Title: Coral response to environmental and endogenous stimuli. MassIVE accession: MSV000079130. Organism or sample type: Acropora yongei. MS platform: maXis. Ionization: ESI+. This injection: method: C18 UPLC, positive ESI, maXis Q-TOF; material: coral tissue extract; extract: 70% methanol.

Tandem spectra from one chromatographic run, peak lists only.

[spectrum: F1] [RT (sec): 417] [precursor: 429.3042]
ProductMz	abundance
142.0721	29
163.1181	31
169.0941	34
179.1722	34
185.0752	27
222.1377	30
239.0832	37
239.1509	23
241.1401	30
249.0190	30
284.1818	37
311.2889	100
314.3022	30
333.2000	28
//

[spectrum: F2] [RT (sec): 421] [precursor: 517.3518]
ProductMz	abundance
107.9663	100
142.0599	76
242.9320	75
267.8657	86
283.1653	81
299.0584	83
307.1380	89
312.1528	89
353.6843	84
389.2930	83
399.2828	90
423.2086	90
454.8616	76
471.1161	100
//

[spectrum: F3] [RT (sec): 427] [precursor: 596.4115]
ProductMz	abundance
107.9642	12
144.9636	13
156.0709	14
184.0730	100
186.0724	12
219.1425	12
220.9315	16
267.1529	13
307.9547	13
321.1583	14
368.8557	14
495.7937	14
505.3489	13
577.3440	12
//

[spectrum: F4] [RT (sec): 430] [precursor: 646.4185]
ProductMz	abundance
104.1058	9
123.0414	8
184.0730	100
185.0760	8
186.0835	7
226.9442	7
450.7462	9
463.4166	8
583.4772	7
587.3361	21
588.3428	11
589.3370	8
628.2571	8
629.4448	7
//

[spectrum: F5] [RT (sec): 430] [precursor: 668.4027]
ProductMz	abundance
115.0775	19
184.0731	100
185.0777	22
244.9777	16
321.0447	16
349.1826	16
451.2533	15
483.3814	20
485.3514	25
609.3101	19
609.3438	21
649.8693	16
665.4677	19
666.4374	22
//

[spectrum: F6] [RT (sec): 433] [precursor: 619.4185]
ProductMz	abundance
74.1090	100
133.0814	49
174.0805	51
184.0666	67
193.1063	49
194.9276	61
220.9257	57
233.0863	65
262.9204	52
265.9541	48
288.9143	56
346.8833	58
385.1735	49
616.4059	52
//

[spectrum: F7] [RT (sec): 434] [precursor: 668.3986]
ProductMz	abundance
184.0720	32
236.9247	21
395.1705	23
398.3021	26
399.3116	21
420.8873	18
452.2603	17
485.3560	87
486.3715	26
508.8187	17
609.3511	100
610.3578	60
612.3931	17
665.4663	18
//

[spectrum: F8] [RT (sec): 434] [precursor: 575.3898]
ProductMz	abundance
184.0747	62
221.1509	92
231.0797	60
249.1539	67
275.1658	73
304.9071	69
360.1859	55
363.9044	54
370.3525	61
374.2616	58
392.8438	100
394.2137	60
403.3542	62
515.3171	69
//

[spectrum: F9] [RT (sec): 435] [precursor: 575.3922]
ProductMz	abundance
147.0779	71
160.9092	78
242.9317	86
275.1264	99
279.7406	86
309.2001	100
311.1840	83
421.2960	77
487.2796	84
509.2950	87
513.3135	74
517.3343	78
557.3518	78
565.2825	96
//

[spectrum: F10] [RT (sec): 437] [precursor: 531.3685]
ProductMz	abundance
107.9664	91
118.0511	86
200.9473	98
212.1727	80
250.1662	91
262.9251	88
303.1648	75
311.1133	85
314.1112	86
334.8762	98
342.1553	100
357.1101	77
443.3613	78
529.3021	80
//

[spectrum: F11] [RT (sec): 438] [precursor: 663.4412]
ProductMz	abundance
116.0529	53
158.9658	52
172.1141	47
184.0736	100
226.9472	63
383.0826	48
460.9258	47
476.8745	56
490.3406	67
601.3496	50
609.3651	49
627.3436	48
649.4524	51
661.4614	55
//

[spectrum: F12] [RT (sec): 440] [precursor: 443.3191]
ProductMz	abundance
141.0893	63
150.9795	100
155.0660	86
165.0529	63
174.9352	57
183.1013	87
184.0693	82
221.1065	65
228.9518	56
288.1136	61
309.2069	72
440.4416	63
441.2021	79
441.2773	71
//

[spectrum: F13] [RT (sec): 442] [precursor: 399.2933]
ProductMz	abundance
97.1027	100
113.0965	77
133.0818	81
145.1031	65
152.9446	97
160.0873	61
167.0687	47
171.0145	76
188.9178	55
194.9358	77
203.0379	64
217.0975	68
379.2062	72
381.9666	72
//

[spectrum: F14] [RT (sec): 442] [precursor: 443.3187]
ProductMz	abundance
167.0970	86
195.9937	77
230.9346	100
231.0496	74
277.9204	83
288.1949	63
292.8727	69
292.8999	68
305.2515	75
353.2326	89
371.2955	83
405.8324	80
418.2094	74
419.1868	98
//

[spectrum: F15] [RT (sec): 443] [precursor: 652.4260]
ProductMz	abundance
107.9666	17
184.0715	100
185.0762	22
186.0771	15
226.9479	16
243.9295	17
325.1697	21
364.8772	17
373.1923	16
384.0386	17
466.8595	21
478.2415	16
649.1246	18
649.4583	16
//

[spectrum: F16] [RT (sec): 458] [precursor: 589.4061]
ProductMz	abundance
226.9506	100
229.0903	75
235.1695	75
235.1940	89
246.9504	72
319.1435	69
336.9373	85
337.2405	75
466.8806	71
477.3579	78
485.7867	71
551.2322	64
559.1570	79
587.3680	64
//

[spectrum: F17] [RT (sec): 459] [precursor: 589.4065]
ProductMz	abundance
179.0656	100
237.0167	78
243.9481	70
252.9062	83
279.1517	83
284.1213	74
291.0431	75
333.2907	74
345.1848	71
366.8947	74
419.3293	80
469.1110	75
503.8124	77
518.3759	71
//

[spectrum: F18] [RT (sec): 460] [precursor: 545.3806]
ProductMz	abundance
123.1166	73
194.9252	77
217.0710	58
250.1603	100
262.9223	63
287.8064	68
290.1543	71
324.8970	71
326.2903	62
392.1934	73
401.9727	62
405.2111	64
485.3485	58
543.4247	100
//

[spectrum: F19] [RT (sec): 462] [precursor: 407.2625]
ProductMz	abundance
132.9900	34
133.0841	44
136.9364	40
185.0185	33
187.0325	43
265.1408	44
271.0583	34
281.1722	37
289.1485	37
295.1533	100
310.9244	48
333.2619	49
383.0917	40
405.3335	43
//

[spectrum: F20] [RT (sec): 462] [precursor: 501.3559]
ProductMz	abundance
105.0686	22
158.9652	100
184.0750	33
187.0216	31
195.0615	30
226.9449	29
262.9225	25
325.2776	38
334.9352	38
349.2494	32
371.1845	29
455.3260	21
499.2579	23
499.2890	30
//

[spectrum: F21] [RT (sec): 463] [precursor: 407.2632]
ProductMz	abundance
120.0925	36
124.9940	50
149.0317	45
240.2414	33
242.9232	42
279.2180	40
281.1750	78
282.1822	41
295.1487	100
297.1692	49
319.2004	53
341.2102	49
348.3049	30
368.1917	36
//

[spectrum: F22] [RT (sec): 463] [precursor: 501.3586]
ProductMz	abundance
123.0856	59
131.0394	67
158.9614	100
159.9663	44
186.0158	51
216.9478	39
288.9147	45
297.1314	57
298.8904	45
299.1988	52
301.2001	47
333.1852	50
394.8659	67
403.2623	38
//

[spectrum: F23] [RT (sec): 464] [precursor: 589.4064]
ProductMz	abundance
107.9665	83
123.0459	97
147.0730	71
159.0414	69
225.0628	75
226.9536	81
249.1382	91
289.1516	100
317.1592	71
366.8869	75
485.3395	75
513.3492	72
518.3755	78
551.3257	100
//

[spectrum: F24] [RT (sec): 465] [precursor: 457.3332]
ProductMz	abundance
168.9361	64
181.0256	100
226.0850	92
236.9216	71
272.9124	76
277.0375	86
308.8885	68
313.2092	70
325.1587	86
348.8622	61
390.3076	85
391.3030	74
414.8299	79
419.2883	62
//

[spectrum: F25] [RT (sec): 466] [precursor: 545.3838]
ProductMz	abundance
265.1183	91
277.1440	64
363.2523	61
388.2821	56
389.2670	100
408.8935	94
457.3370	77
461.2780	51
468.2929	63
473.3149	60
477.1588	69
479.0778	51
488.3570	57
509.0215	71
//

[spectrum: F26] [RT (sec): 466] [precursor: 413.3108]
ProductMz	abundance
123.1190	79
158.9639	69
158.9864	95
184.0696	78
213.1280	64
288.9253	64
295.2014	98
296.8781	72
313.2097	100
354.2135	97
355.2518	67
359.1787	57
397.2905	86
411.3201	64
//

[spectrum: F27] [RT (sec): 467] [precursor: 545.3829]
ProductMz	abundance
107.9646	100
137.0948	96
158.9612	79
179.0683	77
223.2336	78
226.9509	74
255.0694	72
263.1193	84
264.2827	97
306.9471	74
361.2082	75
431.8347	85
451.4950	94
543.3553	90
//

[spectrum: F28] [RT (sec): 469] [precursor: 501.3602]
ProductMz	abundance
104.9663	65
150.1440	71
200.9471	49
219.0600	100
243.0282	52
329.8255	53
366.8785	65
369.1615	75
370.8268	48
389.1714	56
433.3069	59
457.3225	60
461.3190	49
485.3458	67
//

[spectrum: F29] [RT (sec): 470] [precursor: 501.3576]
ProductMz	abundance
102.9532	74
152.1082	54
158.9592	100
186.0720	46
220.9339	54
226.9527	44
227.9491	49
262.1471	42
325.2722	84
342.8871	61
372.9098	43
415.3552	40
463.3206	46
499.3307	67
//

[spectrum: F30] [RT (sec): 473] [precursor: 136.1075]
ProductMz	abundance
93.0586	11
93.0740	17
94.0731	14
95.0834	15
106.0653	14
115.0518	13
119.0708	27
120.0799	36
121.0871	100
129.1371	5
//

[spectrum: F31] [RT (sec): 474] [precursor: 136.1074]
ProductMz	abundance
91.0559	21
93.0665	14
106.0649	17
107.0669	5
115.0499	13
118.0654	15
120.0807	45
121.0891	100
122.0129	13
122.1001	15
128.0069	11
134.0974	48
//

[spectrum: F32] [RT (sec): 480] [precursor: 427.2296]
ProductMz	abundance
124.9384	16
145.0670	18
184.0855	20
189.0162	18
190.0244	14
253.1404	16
299.1830	17
303.1512	14
332.8910	14
351.1297	14
369.1967	14
394.2414	16
395.2457	16
425.2885	100
//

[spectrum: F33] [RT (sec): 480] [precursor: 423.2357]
ProductMz	abundance
154.0590	64
159.1167	83
168.0578	62
184.0774	69
188.0816	66
213.0115	65
215.1342	71
219.0752	69
220.9285	70
288.1169	54
295.1109	56
395.4079	100
421.2466	61
421.2916	88
//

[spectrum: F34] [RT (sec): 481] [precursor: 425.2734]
ProductMz	abundance
98.9843	83
123.0811	70
141.0419	78
146.9763	75
178.9881	86
180.0761	95
189.0160	87
223.1529	100
241.0871	89
242.9230	70
301.1342	83
309.1786	95
315.1278	70
327.2215	95
//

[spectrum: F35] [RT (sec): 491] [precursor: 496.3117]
ProductMz	abundance
121.0693	61
158.9598	53
177.0473	67
196.0659	95
197.1151	96
226.9563	100
275.8859	69
291.1142	60
365.3104	67
427.3122	63
428.2520	55
452.2602	64
461.3113	67
479.3689	67
//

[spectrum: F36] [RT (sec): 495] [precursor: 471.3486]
ProductMz	abundance
130.9848	80
138.0963	73
200.9531	100
220.9351	82
221.1511	59
223.1325	84
227.9443	73
264.9399	54
267.1082	86
401.2623	63
401.3108	39
408.2536	58
435.3696	54
468.9733	41
//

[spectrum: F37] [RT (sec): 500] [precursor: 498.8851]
ProductMz	abundance
107.9667	15
158.9620	55
226.9506	100
251.1625	17
276.9386	14
301.2179	14
362.9269	20
432.1700	13
433.3707	13
449.7928	15
483.2818	17
496.8198	15
497.2147	14
497.2691	17
//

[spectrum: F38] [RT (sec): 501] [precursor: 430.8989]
ProductMz	abundance
126.0688	18
138.9887	18
158.9648	49
175.1512	22
226.9523	100
228.9549	15
295.0255	11
314.8387	13
365.0406	14
375.3149	15
376.3321	18
387.2666	17
428.7260	18
429.3360	11
//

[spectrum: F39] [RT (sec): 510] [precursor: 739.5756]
ProductMz	abundance
158.9610	16
184.0705	20
330.9126	13
339.0703	14
381.2973	100
382.2951	47
383.8978	16
398.9019	18
407.2631	14
466.8976	14
484.3489	16
502.0000	13
535.3082	14
651.3923	13
//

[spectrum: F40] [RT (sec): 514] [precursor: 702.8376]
ProductMz	abundance
158.9656	17
226.9484	100
228.9570	19
304.9234	17
345.9011	16
362.9194	20
363.9207	16
375.9408	14
400.3090	22
401.1615	15
430.9110	16
515.0623	16
659.2665	15
699.4732	18
//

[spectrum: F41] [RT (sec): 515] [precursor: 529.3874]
ProductMz	abundance
163.1203	59
172.9612	63
174.9524	57
200.9557	86
226.9487	53
246.9314	61
261.1468	46
327.0199	48
363.3120	42
401.1744	64
411.1773	51
445.2740	48
486.2732	72
526.2936	100
//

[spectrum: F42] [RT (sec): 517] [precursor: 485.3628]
ProductMz	abundance
129.9870	100
191.1072	28
264.9369	55
267.1149	60
272.9392	39
332.8153	63
348.9001	44
404.7991	56
408.2821	38
422.8174	46
450.2445	57
483.1725	37
//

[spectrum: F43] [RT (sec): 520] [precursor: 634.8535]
ProductMz	abundance
158.9634	24
159.9611	16
226.9501	100
292.9197	13
333.2137	11
356.2868	10
362.8606	15
362.9180	12
385.2360	15
408.3451	15
490.4423	14
504.3342	11
548.4782	12
577.2870	11
//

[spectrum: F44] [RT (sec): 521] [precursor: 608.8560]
ProductMz	abundance
200.9497	45
226.9577	19
326.1561	16
336.9297	100
357.9183	16
362.9206	13
391.2585	14
404.9092	28
430.9318	14
475.3671	17
536.3063	16
540.8926	16
605.3574	14
607.3234	15
//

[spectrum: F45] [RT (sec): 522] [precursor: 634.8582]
ProductMz	abundance
91.0518	15
158.9661	25
200.9611	22
216.2677	16
226.9489	100
279.1176	19
304.9237	16
363.9301	17
386.2362	17
434.8948	17
447.8767	15
476.2878	15
565.3705	15
589.3265	17
//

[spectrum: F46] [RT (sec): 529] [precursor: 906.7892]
ProductMz	abundance
226.9504	21
242.9264	13
280.8833	13
294.9330	18
362.9328	21
430.9135	100
455.1896	13
485.1861	20
500.2895	12
566.9060	19
639.4406	19
644.8721	15
702.7798	17
728.0579	12
//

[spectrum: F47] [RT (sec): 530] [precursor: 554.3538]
ProductMz	abundance
202.9500	79
216.9274	98
226.9525	65
228.9459	97
280.9001	89
353.0120	100
375.9269	71
420.3121	79
472.9163	90
529.2618	66
530.6592	97
550.2239	90
551.3765	71
552.3781	89
//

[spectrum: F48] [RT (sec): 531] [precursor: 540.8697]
ProductMz	abundance
129.9897	18
158.9662	21
163.0952	22
168.0992	16
200.7812	22
200.9523	100
226.9506	17
262.2548	25
336.9193	26
343.2501	16
423.2877	15
498.3243	16
509.6858	18
539.3638	21
//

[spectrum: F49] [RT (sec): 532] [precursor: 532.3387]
ProductMz	abundance
107.9668	36
171.1371	34
175.9531	33
200.9598	36
226.9541	100
246.0448	31
262.9130	37
331.9301	34
341.1705	37
352.9152	33
362.9263	30
443.3039	33
465.3520	52
469.2022	30
//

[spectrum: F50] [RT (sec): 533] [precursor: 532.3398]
ProductMz	abundance
193.0817	66
218.9103	66
223.1234	87
226.9579	59
243.9417	65
254.1419	84
254.9897	72
262.9221	65
328.8980	66
381.2976	100
399.2042	66
399.2638	75
430.8877	63
530.3673	71
//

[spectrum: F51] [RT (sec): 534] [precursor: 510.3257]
ProductMz	abundance
165.0963	78
183.1067	79
197.2269	54
200.9531	91
211.1537	100
239.9577	60
385.1819	58
407.3369	58
420.2180	67
425.1975	49
507.3607	48
507.9212	95
508.2397	49
508.3900	82
//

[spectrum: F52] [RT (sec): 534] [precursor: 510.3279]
ProductMz	abundance
111.1177	64
158.9658	74
177.1158	100
181.0921	67
188.0991	100
248.1022	89
310.1939	68
324.2078	68
343.2160	63
369.8081	68
396.2822	60
449.3059	60
458.8517	65
508.3150	69
//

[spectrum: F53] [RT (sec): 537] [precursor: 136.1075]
ProductMz	abundance
104.0510	24
105.0623	9
106.0657	50
107.0712	9
108.0782	6
118.0684	7
119.0717	11
120.0818	57
121.0897	100
122.0906	18
123.9703	6
124.0723	9
134.0969	36
136.1100	57
//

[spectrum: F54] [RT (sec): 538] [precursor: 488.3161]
ProductMz	abundance
167.0993	71
200.9511	100
216.9143	86
265.9544	63
282.8946	89
285.0980	63
371.2068	89
403.2421	75
419.3492	85
428.3630	71
463.3266	89
467.8484	69
485.3480	71
486.3832	86
//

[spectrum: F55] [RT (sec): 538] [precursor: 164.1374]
ProductMz	abundance
91.0728	14
92.0497	16
93.0721	16
106.0642	14
107.0734	16
118.0626	15
119.0631	15
121.0872	14
134.0963	92
135.1042	100
147.1067	19
148.1100	30
149.1185	36
164.1393	18
//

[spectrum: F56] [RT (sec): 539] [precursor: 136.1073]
ProductMz	abundance
91.0538	15
93.0683	12
104.0510	15
105.0583	14
106.0657	40
108.0823	14
115.0540	13
118.0649	16
120.0807	81
120.0989	19
121.0886	100
122.0932	25
131.0780	16
134.0939	15
//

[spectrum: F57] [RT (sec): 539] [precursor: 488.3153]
ProductMz	abundance
200.9568	100
216.9213	59
218.9219	25
226.9498	37
233.1200	25
290.0387	27
333.2177	25
336.9247	27
351.1518	39
358.1075	22
434.8914	23
462.8726	21
466.8502	25
485.7996	18
//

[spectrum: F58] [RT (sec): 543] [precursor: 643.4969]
ProductMz	abundance
133.0968	15
182.2031	20
226.9577	16
256.2605	17
262.2505	58
280.2647	30
379.9234	24
459.3092	15
500.4808	49
501.4864	15
518.4902	100
519.2009	15
519.4969	33
528.3648	14
//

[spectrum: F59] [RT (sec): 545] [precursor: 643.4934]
ProductMz	abundance
129.9913	18
135.0033	17
138.0331	16
149.1292	22
200.9511	25
207.1991	13
262.2494	56
264.7325	16
500.4819	42
501.4893	28
502.4821	20
503.4998	14
518.4941	100
519.4983	26
//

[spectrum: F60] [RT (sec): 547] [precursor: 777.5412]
ProductMz	abundance
158.9665	100
226.9539	98
227.9537	76
337.9179	73
421.8974	67
430.9136	88
436.8615	73
437.8903	89
440.2380	85
446.9150	79
449.3838	70
506.8735	68
514.8937	88
615.8007	86
//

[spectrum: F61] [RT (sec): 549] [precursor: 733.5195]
ProductMz	abundance
158.9740	28
226.9499	65
243.9516	29
256.0816	33
265.9552	29
273.9892	31
348.2724	31
393.2950	100
394.2999	50
472.9084	32
522.2946	35
601.1328	30
693.8726	32
731.5004	29
//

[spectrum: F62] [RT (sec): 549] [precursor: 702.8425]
ProductMz	abundance
158.9663	9
226.9520	100
228.9734	8
238.9082	14
239.0928	11
240.1773	9
294.9342	10
360.3229	8
362.9294	24
363.2830	8
367.1039	9
429.2771	9
513.3415	7
699.6458	8
//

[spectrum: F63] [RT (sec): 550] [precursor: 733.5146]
ProductMz	abundance
158.9591	5
184.0753	5
226.9502	24
285.0722	5
361.2340	5
390.9343	4
393.2978	100
394.3017	52
395.3048	15
431.7861	6
459.1313	4
460.9155	5
463.8812	5
545.0372	5
//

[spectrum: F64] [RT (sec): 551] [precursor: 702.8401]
ProductMz	abundance
129.0947	11
158.9671	15
200.9574	12
226.9511	100
227.9527	9
262.1459	10
294.9391	14
336.0988	11
360.3320	10
362.9250	24
363.2881	12
429.3167	10
430.9162	15
498.9011	12
//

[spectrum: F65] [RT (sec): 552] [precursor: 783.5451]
ProductMz	abundance
184.0709	5
393.2969	100
394.2994	36
395.3022	6
413.2639	62
414.2684	17
415.2743	6
//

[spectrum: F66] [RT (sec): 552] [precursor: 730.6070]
ProductMz	abundance
184.0742	20
226.9539	25
319.1107	18
320.8657	26
321.8575	16
340.3606	15
393.2960	100
394.3011	57
395.0705	14
395.2992	24
416.8781	13
473.9018	14
556.8895	14
628.8593	15
//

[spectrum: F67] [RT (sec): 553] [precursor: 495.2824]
ProductMz	abundance
90.9758	50
158.9618	100
160.0188	45
226.9476	47
233.1165	44
234.1143	63
255.8033	54
263.1200	63
281.1762	42
360.8954	43
362.9323	46
363.2774	46
379.2747	44
438.2797	42
//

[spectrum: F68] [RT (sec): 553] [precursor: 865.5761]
ProductMz	abundance
179.1051	14
226.9497	19
336.9131	21
393.2943	40
394.3001	61
395.3059	17
401.3573	15
495.3013	100
496.3013	58
497.3033	13
524.8604	14
562.8796	13
566.8007	14
858.7761	14
//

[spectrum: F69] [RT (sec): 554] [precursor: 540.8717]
ProductMz	abundance
127.1433	19
135.0029	17
158.9626	13
173.0709	14
200.9530	100
226.9531	12
230.9279	11
336.9242	17
481.2826	11
485.2770	19
506.9741	19
523.3887	10
538.3088	14
539.2604	16
//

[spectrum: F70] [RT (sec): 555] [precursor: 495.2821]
ProductMz	abundance
105.0725	39
158.9631	82
186.1377	21
200.9529	30
209.0794	42
226.9466	100
237.1205	36
289.9200	31
313.2441	30
332.9088	33
365.1921	27
421.2952	42
429.0715	37
463.2835	39
//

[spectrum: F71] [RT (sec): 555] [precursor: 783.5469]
ProductMz	abundance
336.9347	9
378.9161	12
391.2881	7
393.2955	100
394.3030	28
395.3069	7
413.2642	54
414.2669	13
459.3553	8
515.8928	10
599.5020	7
634.8835	8
650.8790	7
666.8267	9
//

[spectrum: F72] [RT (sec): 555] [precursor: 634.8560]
ProductMz	abundance
157.0971	21
158.9633	26
175.9525	24
200.9545	22
226.9495	100
294.9433	26
306.9082	17
311.2712	16
336.9323	20
355.0558	19
361.2627	18
362.9250	29
413.2582	18
591.2469	17
//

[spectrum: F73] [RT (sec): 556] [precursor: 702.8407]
ProductMz	abundance
106.9536	10
159.9713	10
184.0747	11
226.9507	100
228.9487	10
238.9199	11
244.9248	10
294.9415	11
362.9236	30
430.9103	18
437.1814	11
533.3807	12
643.3615	12
686.7281	9
//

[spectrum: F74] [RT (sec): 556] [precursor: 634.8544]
ProductMz	abundance
90.9836	10
158.9652	16
226.9521	100
227.9563	11
245.1897	9
263.0834	8
288.9113	10
294.9391	10
327.1534	9
360.8508	10
362.9300	10
405.2789	9
430.9124	9
568.3759	9
//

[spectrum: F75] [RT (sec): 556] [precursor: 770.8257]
ProductMz	abundance
158.9618	17
184.0744	38
226.9513	100
336.9262	16
357.0576	17
362.9221	61
368.0732	17
381.9234	17
430.9140	47
431.9168	20
498.9088	26
519.1278	20
566.9003	17
676.8654	18
//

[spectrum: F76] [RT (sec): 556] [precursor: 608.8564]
ProductMz	abundance
158.9661	12
174.9615	10
197.9738	10
200.9510	100
215.0845	10
226.9490	10
265.9609	24
267.9737	12
295.0527	8
336.9284	37
337.9273	9
378.9151	9
472.2927	9
606.4417	13
//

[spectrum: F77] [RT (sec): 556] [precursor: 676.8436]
ProductMz	abundance
108.0865	18
158.9696	39
197.9654	17
200.9510	100
201.9530	21
226.9472	33
336.9276	80
354.8986	20
362.9278	20
393.2956	26
413.2747	17
430.9289	21
447.9030	17
673.4524	16
//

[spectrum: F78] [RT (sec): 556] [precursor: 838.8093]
ProductMz	abundance
158.9618	19
184.0666	18
226.9493	80
294.9415	36
295.9524	21
336.9555	19
362.9282	100
385.0841	19
430.9113	74
498.9022	54
566.8935	23
740.5039	18
769.5868	17
774.8391	19
//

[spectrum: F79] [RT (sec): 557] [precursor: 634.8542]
ProductMz	abundance
137.0623	10
152.0453	13
158.9638	24
160.9706	12
226.9517	100
255.0220	13
262.1165	11
274.1933	12
274.9122	10
331.2524	13
362.9217	21
363.9240	11
393.2824	14
430.9166	21
//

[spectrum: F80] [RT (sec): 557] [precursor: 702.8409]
ProductMz	abundance
107.9688	12
158.9648	26
193.0793	12
226.9526	100
226.9840	15
227.9580	20
228.9672	12
294.9393	36
309.1410	16
362.9254	55
393.2898	12
408.3303	12
415.2685	14
430.9074	23
//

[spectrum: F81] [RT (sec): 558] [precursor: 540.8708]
ProductMz	abundance
158.9607	25
200.9517	100
234.1639	10
236.1354	10
259.0421	10
268.9408	10
336.9269	60
378.9159	12
379.9161	10
383.1386	14
404.9232	11
405.8248	11
437.1698	11
447.9017	11
//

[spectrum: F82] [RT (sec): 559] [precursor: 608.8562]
ProductMz	abundance
92.0630	12
129.9843	13
159.9661	13
197.9735	12
200.9517	100
226.9524	18
251.9097	13
270.9691	15
311.9350	13
322.1686	14
336.9247	25
446.9005	13
447.2961	13
552.5545	12
//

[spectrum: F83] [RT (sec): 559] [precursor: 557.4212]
ProductMz	abundance
158.9622	100
184.8799	76
190.9195	53
200.9567	94
205.1241	48
218.9247	63
226.9563	71
294.9346	63
322.2472	65
421.1275	87
483.8273	63
489.2574	66
554.8961	73
555.1164	77
//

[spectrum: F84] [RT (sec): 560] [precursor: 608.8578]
ProductMz	abundance
144.0069	14
158.9639	16
174.9455	14
200.9507	100
226.9460	41
226.9713	21
237.1050	14
249.1535	16
301.1444	15
310.9271	16
322.2151	16
379.1704	14
485.3212	17
606.4851	16
//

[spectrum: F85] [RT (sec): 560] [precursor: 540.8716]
ProductMz	abundance
90.9778	13
135.0030	13
174.9507	13
200.9518	100
226.9530	9
271.0740	10
275.0730	9
310.9271	9
345.1471	10
353.0598	10
378.9108	8
388.8497	9
402.8382	9
442.8834	9
//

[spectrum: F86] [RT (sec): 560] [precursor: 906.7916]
ProductMz	abundance
226.9503	43
333.9480	16
362.9224	39
366.1015	16
422.8855	19
430.9117	100
431.9135	22
473.9111	15
491.8713	15
498.8888	43
587.7097	14
634.8760	23
635.8935	17
841.8260	16
//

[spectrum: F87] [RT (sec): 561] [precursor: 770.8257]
ProductMz	abundance
158.9599	15
184.0739	32
220.9501	14
226.9528	100
226.9840	15
294.9416	17
362.9265	66
377.1476	16
430.9152	27
438.3315	13
480.9921	18
499.2314	18
566.9072	17
685.5045	14
//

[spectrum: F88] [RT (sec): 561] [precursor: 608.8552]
ProductMz	abundance
158.9664	12
159.9641	11
179.1111	12
193.0876	12
200.9516	100
201.9591	15
226.9540	25
236.1293	13
262.9162	10
265.9544	11
268.9538	12
362.9338	12
431.8764	11
572.8410	10
//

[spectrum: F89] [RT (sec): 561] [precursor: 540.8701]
ProductMz	abundance
158.9699	18
191.0686	12
200.9520	100
226.9540	12
253.1503	11
270.9766	12
282.8952	11
286.1581	16
317.8939	14
322.1447	13
339.1406	14
425.3378	17
431.9095	12
538.8792	12
//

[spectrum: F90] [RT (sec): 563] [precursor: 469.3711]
ProductMz	abundance
129.9866	72
200.9539	74
209.0710	35
224.1383	78
226.9507	60
229.0000	91
258.0369	51
262.9190	72
316.8121	100
331.1143	46
407.2567	75
467.2742	97
467.3453	71
467.4012	68
//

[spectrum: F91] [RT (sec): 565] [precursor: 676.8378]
ProductMz	abundance
200.9523	100
202.9559	15
226.9489	43
249.1481	12
268.9370	17
289.0743	14
294.9520	13
305.2553	13
309.2076	14
336.9259	50
404.9140	36
465.1545	15
582.8876	12
660.3027	14
//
